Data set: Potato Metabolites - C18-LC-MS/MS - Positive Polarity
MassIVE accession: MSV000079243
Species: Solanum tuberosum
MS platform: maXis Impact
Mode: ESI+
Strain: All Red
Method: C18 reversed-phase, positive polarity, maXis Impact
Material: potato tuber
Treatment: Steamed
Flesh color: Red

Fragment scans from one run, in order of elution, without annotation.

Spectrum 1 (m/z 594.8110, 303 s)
84.083	56
102.057	32
112.082	38
120.080	57
129.102	93
136.076	93
169.133	36
183.148	33
199.111	29
209.094	28
226.121	46
227.100	83
244.131	31
271.060	100
351.088	30
486.255	59
521.318	47
540.243	31

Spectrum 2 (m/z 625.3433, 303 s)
120.080	8
129.101	9
136.075	7
147.042	5
191.119	6
331.954	5
393.968	6
455.984	5
475.997	5
477.988	7
540.005	14
541.013	4
558.017	7
622.028	100
623.031	38

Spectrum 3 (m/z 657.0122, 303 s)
120.079	23
129.101	100
183.150	25
199.150	23
209.090	38
226.118	42
227.121	22
243.142	33
244.128	29
438.256	24
450.766	23
486.251	38
486.755	40
607.314	29
607.819	22
635.832	30
636.329	40
657.017	72

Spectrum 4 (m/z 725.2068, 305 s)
84.083	6
116.069	6
120.082	6
129.101	12
130.051	7
136.075	5
145.051	5
147.040	10
159.086	6
169.105	6
171.147	5
271.060	100
272.062	10
293.108	5
343.125	6
528.271	5
622.026	13
684.303	6

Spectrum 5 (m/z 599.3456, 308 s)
84.081	6
86.095	10
129.101	34
136.075	10
173.128	55
185.128	7
186.120	6
187.108	100
188.111	12
201.124	12
230.076	6
287.099	13
316.148	6
372.184	10
412.291	7
470.273	6
572.302	7
585.294	6

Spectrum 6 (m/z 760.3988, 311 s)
110.072	22
136.076	42
183.110	18
201.122	68
205.115	17
229.118	15
346.712	31
360.710	15
446.734	100
447.234	58
448.217	16
449.231	16
470.270	15
489.276	40
489.780	20
503.272	33
559.822	16
610.340	14

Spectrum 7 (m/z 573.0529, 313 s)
84.079	23
110.069	58
120.079	48
129.100	45
133.060	22
136.074	100
147.073	17
147.113	21
183.111	46
183.148	41
197.126	17
199.108	24
201.122	57
213.088	21
346.714	22
446.734	74
447.237	29
489.276	17

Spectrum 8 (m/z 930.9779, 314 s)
217.130	15
219.131	21
245.130	19
271.059	23
281.123	13
299.135	16
301.068	13
323.110	12
398.195	17
562.246	11
616.323	34
617.325	14
807.925	17
821.911	12
822.417	14
865.928	15
929.473	13
930.978	100

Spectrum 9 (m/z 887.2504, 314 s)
129.100	6
147.043	16
271.057	100
272.060	18
293.098	10
433.109	16
434.113	4
454.186	5
725.195	16
726.203	6
884.486	7
885.458	14
887.243	7

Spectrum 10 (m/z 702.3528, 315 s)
129.100	100
147.074	45
183.146	55
185.054	20
211.143	30
229.115	21
230.074	83
246.139	26
276.165	19
299.131	19
326.166	85
327.126	26
327.167	20
344.156	24
502.291	23
555.232	19
587.817	28
588.320	22

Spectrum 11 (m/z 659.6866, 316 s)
86.094	37
110.070	28
129.100	36
166.058	31
169.095	53
169.129	36
183.147	58
186.121	26
211.141	100
223.152	43
251.145	66
262.115	30
310.207	24
316.160	38
364.228	26
430.202	38
529.273	20
659.686	22

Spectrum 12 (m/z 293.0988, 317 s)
91.053	20
92.058	5
101.055	4
110.069	5
112.045	6
119.048	27
120.048	7
122.102	6
146.953	4
147.042	100
148.045	7
161.142	6
165.066	5
247.181	5

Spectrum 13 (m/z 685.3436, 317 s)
129.099	5
136.074	39
137.076	6
199.177	17
200.136	6
227.173	8
228.133	5
233.088	16
250.116	11
261.084	15
278.110	100
279.112	16
295.161	7
346.173	7
391.193	44
392.196	12
476.277	5
504.272	5

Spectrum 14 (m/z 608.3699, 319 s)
86.098	26
110.069	29
136.073	25
147.043	40
156.076	100
159.088	14
173.125	11
201.119	13
227.138	93
228.142	17
269.158	49
270.159	14
271.056	10
293.100	12
312.224	21
340.223	26
341.219	12
608.368	45

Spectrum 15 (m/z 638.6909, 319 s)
123.043	6
129.100	6
222.111	100
223.114	19
236.125	11
293.184	69
294.186	19
456.245	76
457.243	27
458.243	8
474.255	62
475.258	24
476.261	5

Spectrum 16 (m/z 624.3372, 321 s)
120.080	5
129.103	5
166.085	10
185.164	5
187.107	5
253.117	10
326.170	7
393.970	5
455.984	5
475.993	4
477.986	6
540.004	14
558.014	5
622.027	100

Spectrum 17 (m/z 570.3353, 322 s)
84.081	58
86.099	38
120.080	25
129.102	100
132.102	23
183.149	48
185.163	79
187.107	77
213.160	25
215.104	26
231.170	43
256.164	33
326.172	61
327.162	36
327.197	32
328.180	27
372.187	22
470.294	26

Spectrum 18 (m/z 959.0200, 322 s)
120.082	36
147.043	64
185.127	23
197.091	29
212.105	33
214.117	24
235.168	60
236.169	24
271.058	47
273.079	31
286.140	32
369.172	31
387.190	46
470.222	44
612.333	25
813.450	24
956.516	35
959.020	100

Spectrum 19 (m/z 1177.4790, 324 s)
110.068	35
147.044	75
271.057	100
275.092	25
293.097	66
377.162	27
433.107	22
563.210	24
725.202	21
964.544	34
1051.913	21
1063.773	24
1069.432	22
1069.684	50
1069.923	35
1070.195	33
1070.444	44
1070.664	41

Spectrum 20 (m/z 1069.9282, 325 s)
86.098	13
110.070	50
130.062	20
159.090	40
318.140	14
324.126	14
349.158	25
377.154	54
378.156	17
381.302	12
399.319	13
417.335	12
448.187	33
563.214	53
564.216	20
1026.647	19
1065.918	27
1069.925	100

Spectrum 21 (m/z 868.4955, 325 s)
86.095	1
129.100	1
136.073	1
866.389	1
866.479	21
866.885	1
868.495	100

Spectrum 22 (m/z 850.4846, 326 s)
120.078	11
129.101	11
130.085	6
136.075	6
147.046	7
147.108	7
174.055	6
249.097	7
263.135	30
264.141	6
288.097	8
585.800	6
642.340	6
659.335	9
846.937	11
847.444	16
848.441	6
850.484	100

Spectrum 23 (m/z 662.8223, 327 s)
86.096	4
120.079	6
129.101	12
173.128	49
201.122	15
230.076	11
240.134	6
244.127	4
263.138	100
264.141	19
359.117	8
430.192	5
559.232	4
602.242	6

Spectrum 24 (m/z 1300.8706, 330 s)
145.048	23
163.060	44
177.054	16
183.149	18
184.152	17
211.140	17
233.130	16
271.243	25
284.123	28
325.113	74
369.208	18
1238.181	16
1238.502	17
1238.861	32
1239.199	24
1239.503	19
1295.535	25
1300.879	100

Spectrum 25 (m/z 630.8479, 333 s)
86.096	73
120.080	93
129.102	100
136.076	28
166.086	54
173.131	31
185.165	25
197.130	45
201.124	64
207.114	39
213.157	25
229.124	31
230.075	25
244.129	25
253.119	72
326.172	43
358.175	25
570.326	51

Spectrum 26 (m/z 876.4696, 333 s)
84.082	19
123.125	18
129.101	40
136.080	26
147.045	30
169.130	23
172.054	20
173.125	19
199.106	34
204.088	21
261.125	19
271.057	19
325.119	21
344.162	27
546.285	20
868.951	20
872.474	19
876.466	100

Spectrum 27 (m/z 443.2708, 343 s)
398.342	100
399.345	30

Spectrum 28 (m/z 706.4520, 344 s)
136.075	1
226.126	1
704.436	1
706.452	100

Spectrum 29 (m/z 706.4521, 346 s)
129.102	1
263.138	2
704.438	1
706.452	100

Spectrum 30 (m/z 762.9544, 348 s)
86.097	30
141.102	15
169.097	52
173.129	71
187.144	54
201.123	28
215.139	23
245.185	37
252.135	100
253.137	17
270.144	67
365.219	16
383.230	17
412.291	15
514.321	49
631.862	22
632.362	14
640.861	19

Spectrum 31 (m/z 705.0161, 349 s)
84.078	9
120.082	19
129.101	31
136.076	36
166.086	10
197.129	9
199.110	9
211.146	9
226.115	14
227.103	14
235.108	18
237.133	10
244.129	9
263.138	100
264.140	28
474.180	9
589.203	11
703.436	9

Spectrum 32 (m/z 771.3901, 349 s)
129.101	40
136.075	45
137.076	23
185.161	28
199.108	28
202.083	27
217.131	67
218.137	37
227.102	37
228.101	23
245.128	55
329.150	27
330.154	28
408.189	25
575.357	100
576.357	31
718.371	26
771.391	27

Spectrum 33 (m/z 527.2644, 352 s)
103.053	9
110.071	37
120.080	100
121.083	15
129.103	9
138.127	8
166.087	40
173.128	48
174.130	7
186.127	7
217.134	28
219.147	6
245.130	10
253.094	24
338.180	13
354.651	9
368.122	11
422.204	7

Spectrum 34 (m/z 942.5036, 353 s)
120.080	14
129.101	34
173.129	28
201.123	22
217.132	9
218.150	33
242.187	11
245.130	12
331.232	13
344.196	15
478.298	13
491.264	12
580.282	8
703.353	10
821.488	18
822.490	10
939.511	9
942.504	100

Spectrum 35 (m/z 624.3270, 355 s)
120.081	4
129.102	8
173.128	17
201.124	6
217.134	10
218.148	5
219.148	4
245.129	14
344.195	8
477.989	6
491.265	5
540.005	14
558.016	6
622.028	100

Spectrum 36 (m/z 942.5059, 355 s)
129.102	5
173.129	5
201.126	4
218.150	8
245.126	4
894.524	5
895.523	10
938.510	71
939.515	100
940.517	52
942.505	23

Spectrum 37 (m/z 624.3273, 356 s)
129.102	6
173.129	9
217.133	6
245.129	7
344.199	6
477.989	6
540.005	18
558.015	5
622.029	100

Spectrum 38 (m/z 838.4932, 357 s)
129.105	1
130.092	1
183.144	1
197.131	1
199.070	1
211.145	1
241.080	1
263.180	1
287.245	1
293.187	1
295.153	1
300.155	1
301.218	1
483.214	1
509.271	1
664.263	1
835.036	1
838.494	100

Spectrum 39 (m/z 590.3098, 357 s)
120.080	48
129.102	100
215.102	29
217.132	85
218.148	43
219.148	49
220.152	20
242.185	22
244.132	43
245.128	96
246.135	30
247.146	50
344.196	64
346.087	27
463.263	21
474.191	21
491.260	23
517.317	21

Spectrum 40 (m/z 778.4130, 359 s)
120.081	41
129.102	100
130.103	29
199.110	26
207.126	25
217.132	30
218.151	38
226.121	27
233.166	26
244.125	24
245.128	48
328.117	62
344.199	60
474.180	32
478.297	36
621.246	39
735.327	34
778.415	68

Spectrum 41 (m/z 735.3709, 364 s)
120.081	39
129.101	17
166.087	28
214.118	16
217.134	79
218.137	13
219.151	18
245.129	100
246.131	20
265.154	57
329.144	15
344.197	40
504.281	15
509.275	38
510.279	15
529.758	17
530.262	17
701.308	15

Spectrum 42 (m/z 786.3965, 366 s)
120.080	28
129.102	10
136.076	9
166.085	27
173.129	57
201.123	18
217.133	69
218.138	12
219.148	17
245.129	100
246.132	20
247.143	10
265.154	31
344.194	28
345.197	9
509.273	35
510.280	16
580.285	10

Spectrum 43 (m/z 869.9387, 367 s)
86.099	52
120.083	57
136.078	61
145.101	56
147.111	67
228.133	100
245.134	79
260.193	67
301.123	55
344.199	55
397.180	59
509.269	72
510.286	59
673.390	83
824.359	55
866.489	83
866.536	53
868.376	56

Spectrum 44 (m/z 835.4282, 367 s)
120.080	22
166.088	15
173.128	26
183.112	18
201.122	35
217.133	78
218.136	14
219.149	13
245.129	100
246.135	21
265.155	43
282.182	15
344.197	58
345.201	12
509.275	65
510.276	23
510.754	11
529.264	10

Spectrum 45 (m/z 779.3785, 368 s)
120.080	30
129.102	38
166.087	23
173.129	100
175.112	22
200.146	19
201.122	28
211.150	18
217.135	89
219.153	39
245.127	58
265.153	23
344.195	51
358.219	18
509.277	42
510.273	19
587.349	19
601.315	20

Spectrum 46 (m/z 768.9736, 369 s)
86.094	45
120.080	24
169.096	67
173.128	100
199.182	49
201.120	24
245.186	76
254.189	45
282.180	68
283.179	20
395.266	29
412.288	23
533.793	25
555.291	23
590.341	37
601.308	20
646.880	31
647.384	21

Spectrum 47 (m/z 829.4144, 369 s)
120.079	33
129.100	22
166.087	19
173.130	62
183.113	20
201.125	35
217.132	74
218.136	18
219.149	23
245.129	100
246.131	29
265.155	41
344.194	46
345.199	20
474.185	20
509.275	67
510.282	24
623.300	21

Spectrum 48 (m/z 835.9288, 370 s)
120.080	46
129.104	38
173.129	21
201.125	31
217.135	70
218.139	20
245.130	100
246.132	21
265.152	33
316.201	27
344.194	37
387.238	21
509.274	67
510.277	24
559.282	20
573.769	25
600.308	21
697.339	26

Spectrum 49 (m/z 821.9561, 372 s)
120.081	70
129.101	32
183.111	27
185.165	39
229.118	100
241.083	29
247.129	33
258.109	45
276.133	79
357.177	56
358.170	27
375.188	52
405.174	41
455.254	35
522.255	42
584.337	54
635.340	34
821.952	80

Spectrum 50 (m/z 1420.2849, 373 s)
116.067	32
120.078	16
129.102	18
163.063	30
212.101	14
245.128	14
263.131	18
360.178	17
1220.428	13
1376.435	17
1381.917	18
1382.271	13
1382.587	13
1411.665	14
1413.593	13
1414.550	15
1415.670	17
1420.300	100

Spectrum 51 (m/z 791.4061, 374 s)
120.080	51
121.086	21
129.100	43
131.047	17
136.074	34
166.084	62
217.132	68
218.137	16
219.147	20
220.155	17
235.111	17
245.128	100
265.155	83
336.121	22
344.195	38
345.197	20
504.274	17
509.275	44

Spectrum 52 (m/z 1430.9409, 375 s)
84.082	16
116.071	37
157.099	14
187.143	24
217.131	17
245.128	36
254.152	17
263.139	18
360.195	25
1383.616	15
1392.930	19
1393.252	20
1393.875	18
1424.939	19
1425.290	21
1425.628	33
1427.612	15
1430.946	100

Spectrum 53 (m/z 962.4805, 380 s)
97.098	12
109.029	12
127.039	24
138.054	14
145.050	88
163.059	100
164.061	12
204.084	14
245.229	20
263.136	14
263.237	32
279.232	40
281.247	95
282.250	13
289.091	14
299.259	43
317.270	21
325.112	62

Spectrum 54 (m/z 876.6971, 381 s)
102.053	48
104.053	29
117.101	33
147.112	27
185.165	27
186.087	35
228.135	100
260.196	59
301.116	48
373.283	31
375.128	27
426.161	24
487.322	35
542.253	24
673.389	75
674.388	52
772.458	58
773.464	29

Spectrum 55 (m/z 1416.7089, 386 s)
187.142	31
358.142	33
683.302	27
732.357	29
765.334	30
782.367	42
895.451	71
896.450	30
1059.574	27
1154.545	27
1299.624	31
1411.586	33
1411.949	28
1412.282	29
1412.685	29
1413.633	30
1413.948	27
1416.706	100

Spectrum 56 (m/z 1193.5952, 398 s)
211.105	39
228.133	100
315.130	31
357.175	37
373.282	38
426.165	41
443.188	27
514.270	33
525.226	37
527.283	31
542.261	42
543.261	42
610.322	39
655.340	56
687.438	32
739.364	28
1188.240	31
1193.592	73

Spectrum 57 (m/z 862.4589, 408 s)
120.078	22
129.100	14
136.077	20
159.148	14
168.069	12
185.164	12
189.124	13
216.139	12
221.125	14
224.172	14
249.123	14
304.161	13
339.134	13
357.140	12
643.943	17
670.684	13
840.129	13
862.455	100

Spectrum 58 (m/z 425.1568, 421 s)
121.073	12
128.070	9
129.101	9
137.059	10
139.085	10
140.050	11
148.121	9
155.081	10
161.123	9
169.138	11
199.115	9
308.182	13
324.996	11
334.048	10
361.202	9
373.865	10
423.197	17
425.158	100

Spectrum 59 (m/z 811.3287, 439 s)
409.163	20
410.168	8
425.136	100
426.138	29
427.138	9

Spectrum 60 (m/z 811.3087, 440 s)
409.161	10
425.137	100
426.140	27
427.137	12

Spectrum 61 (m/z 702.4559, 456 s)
103.866	10
109.100	8
136.085	12
166.067	9
172.083	11
195.118	8
198.182	8
200.143	22
201.127	9
262.252	10
280.263	14
298.274	26
303.173	9
315.796	13
316.285	100
317.289	16
318.312	13
672.111	12

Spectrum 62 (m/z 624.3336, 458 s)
393.971	5
477.990	7
540.005	13
558.020	5
622.028	100

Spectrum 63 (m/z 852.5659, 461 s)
86.096	58
110.070	44
112.025	59
116.071	87
120.080	100
136.079	80
143.116	62
191.153	51
223.104	58
223.125	46
245.178	50
284.099	44
291.187	49
408.236	46
538.221	48
689.077	46
772.149	64
806.700	58

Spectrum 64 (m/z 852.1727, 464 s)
116.069	68
117.072	68
120.075	93
136.079	72
157.061	78
169.131	75
172.070	100
187.098	71
187.144	70
252.132	70
267.127	74
357.143	80
386.815	75
426.322	72
486.585	80
543.450	78
833.851	68
850.481	78

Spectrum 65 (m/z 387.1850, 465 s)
91.057	10
119.050	55
120.052	9
121.067	8
130.078	8
150.017	9
175.016	100
177.022	10
183.019	9
193.024	9
227.046	19
231.078	15
231.822	10
245.059	7
255.149	7
275.068	29
331.130	48
332.136	17

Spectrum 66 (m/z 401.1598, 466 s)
83.050	7
97.952	7
101.062	8
115.966	7
119.049	40
127.980	9
147.121	6
168.975	6
169.068	6
175.015	67
193.020	7
227.050	10
231.077	19
275.072	34
316.988	6
331.130	100
365.032	8
387.191	32

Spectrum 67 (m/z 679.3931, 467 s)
110.070	11
120.081	9
124.085	8
125.075	8
129.105	10
136.084	9
143.123	9
200.146	10
293.209	78
294.214	23
329.961	8
331.135	9
332.125	8
350.732	8
409.174	100
410.176	11
411.174	12
622.030	27

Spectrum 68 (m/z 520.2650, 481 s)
80.014	12
95.081	13
98.988	13
110.082	18
125.000	12
159.116	11
164.933	11
173.017	14
182.046	10
184.074	100
185.076	16
232.864	10
259.036	13
282.914	11
335.257	13
377.088	11
412.264	11
459.190	14

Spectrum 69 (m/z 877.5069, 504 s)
104.105	16
175.119	7
183.121	7
228.137	10
249.163	7
285.125	9
419.204	7
483.248	13
484.247	9
542.322	18
543.331	9
543.367	9
567.266	7
623.049	7
770.884	8
859.475	10
867.667	8
877.505	100

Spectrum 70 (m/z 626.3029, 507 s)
120.084	5
129.101	8
133.087	5
225.117	5
245.933	9
303.021	6
332.952	5
413.977	6
414.984	7
456.999	5
476.990	6
541.007	15
542.005	9
559.027	9
622.038	10
622.831	6
623.030	100
624.031	45

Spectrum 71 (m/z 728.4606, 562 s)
86.063	28
107.957	13
245.066	14
290.031	12
350.174	16
350.784	13
354.922	12
450.044	13
460.745	11
506.210	12
539.486	12
544.137	12
622.019	21
623.029	21
624.092	17
725.673	12
726.768	21
728.463	100

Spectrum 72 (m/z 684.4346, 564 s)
156.949	17
197.123	16
200.135	18
350.995	15
388.914	19
391.971	15
401.655	17
404.821	16
423.240	18
424.866	17
488.742	15
539.998	26
541.969	18
621.918	16
622.033	100
623.034	32
641.075	17
684.437	97

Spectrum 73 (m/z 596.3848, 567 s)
129.103	12
131.089	13
136.085	11
157.078	10
171.060	19
177.080	15
183.100	14
193.121	11
216.133	10
335.010	11
345.383	10
423.179	11
428.234	13
439.123	12
511.273	12
566.425	12
577.380	12
596.381	100

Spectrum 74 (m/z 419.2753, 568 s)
128.041	7
130.053	5
142.056	5
142.946	9
157.952	6
162.056	5
166.049	7
169.058	5
171.073	6
178.161	5
187.082	5
242.973	5
277.929	5
293.136	6
333.178	11
334.187	6
380.188	5
419.275	100
